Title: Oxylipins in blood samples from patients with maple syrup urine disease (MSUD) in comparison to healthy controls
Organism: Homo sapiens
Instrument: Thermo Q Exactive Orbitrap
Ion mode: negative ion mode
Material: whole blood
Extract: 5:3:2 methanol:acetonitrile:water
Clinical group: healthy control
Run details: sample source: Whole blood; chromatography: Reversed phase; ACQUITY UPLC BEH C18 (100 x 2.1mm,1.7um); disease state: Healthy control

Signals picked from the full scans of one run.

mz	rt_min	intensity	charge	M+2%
209.093	1.03	1.2e5	-	-
232.120	1.03	1.0e5	-	-
158.071	1.03	8.5e4	-	-
200.093	1.03	7.5e4	-	-
190.054	1.03	5.8e5	-	-
233.012	1.03	2.4e5	-	-
516.166	1.03	2.2e5	-	-
318.512	1.03	1.8e5	-	-
171.011	1.03	1.3e5	-	-
492.203	1.03	1.2e5	-	-
442.017	1.03	1.0e5	-	-
202.108	1.03	1.0e5	-	-
320.063	1.03	7.3e4	-	-
158.081	1.04	2.1e5	-	-
210.077	1.04	1.6e5	-	-
344.012	1.04	1.4e5	-	-
242.115	1.04	9.1e4	-	-
166.098	1.05	5.9e5	-	-
148.076	1.05	1.2e5	-	-
448.176	1.05	1.1e5	-	-
291.101	1.05	1.0e5	-	-
160.069	1.05	1.0e5	-	-
156.056	1.05	9.5e4	-	-
196.061	1.05	8.7e4	-	-
180.859	1.05	8.7e4	-	-
142.040	1.05	7.6e4	-	-
173.117	1.05	7.4e4	-	-
153.946	1.05	6.8e4	-	-
149.071	1.05	5.5e5	-	-
124.039	1.05	2.9e5	-	-
170.081	1.05	2.0e5	-	-
128.932	1.05	1.9e5	-	-
154.974	1.05	1.4e5	-	-
264.967	1.05	1.4e5	-	-
301.949	1.06	3.1e5	-	-
127.039	1.06	1.2e5	-	-
211.058	1.06	1.1e5	-	-
103.013	1.06	1.0e5	-	-
136.893	1.06	9.4e4	-	-
167.056	1.06	9.0e4	-	-
150.055	1.06	8.6e4	-	-
135.019	1.06	8.5e4	-	-
136.931	1.06	8.2e4	-	-
228.099	1.06	8.2e4	-	-
140.058	1.06	8.0e4	-	-
168.040	1.06	7.8e4	-	-
148.963	1.06	9.7e4	-	-
184.097	1.06	8.0e4	-	-
172.039	1.07	1.9e5	-	-
331.995	1.07	8.5e4	-	-
185.042	1.07	8.0e4	-	-
560.192	1.07	7.5e4	-	-
167.978	1.07	7.3e4	-	-
164.956	1.07	2.9e5	-	-
490.187	1.07	2.2e5	-	-
448.004	1.07	1.8e5	-	-
534.213	1.07	1.5e5	-	-
136.963	1.07	1.1e5	-	-
104.042	1.07	8.5e4	-	-
520.197	1.08	1.6e5	-	-
204.981	1.08	1.5e5	-	-
384.143	1.09	4.4e5	-	-
137.023	1.09	2.0e5	-	-
430.166	1.09	3.4e5	-	-
215.093	1.09	2.3e5	-	-
390.988	1.09	1.5e5	-	-
226.927	1.09	1.4e5	-	-
476.171	1.09	1.1e5	-	-
443.920	1.09	1.0e5	-	-
239.060	1.09	7.8e4	-	-
355.065	1.09	7.7e4	-	-
345.109	1.10	2.0e5	-	-
375.120	1.10	1.3e5	-	-
189.113	1.10	1.1e5	-	-
188.092	1.10	1.0e5	-	-
530.218	1.10	9.4e4	-	-
107.037	1.10	8.8e4	-	-
122.023	1.10	8.8e4	-	-
399.117	1.10	7.6e4	-	-
475.195	1.10	1.4e5	-	-
518.181	1.10	1.3e5	-	-
460.176	1.11	5.7e5	1	-
344.183	1.11	2.5e5	-	-
384.251	1.11	1.4e5	-	-
259.120	1.11	1.3e5	-	-
163.087	1.11	2.4e5	-	-
161.082	1.11	1.5e5	-	-
139.039	1.11	1.3e5	-	-
204.088	1.11	1.0e5	-	-
374.222	1.11	1.0e5	-	-
141.055	1.11	1.0e5	-	-
161.071	1.11	1.0e5	-	-
213.077	1.11	9.9e4	-	-
271.119	1.11	9.6e4	-	-
155.070	1.11	9.0e4	-	-
142.040	1.11	7.8e4	-	-
260.115	1.11	7.8e4	-	-
200.093	1.11	7.4e4	-	-
227.103	1.11	6.9e4	-	-
203.001	1.12	2.7e5	-	-
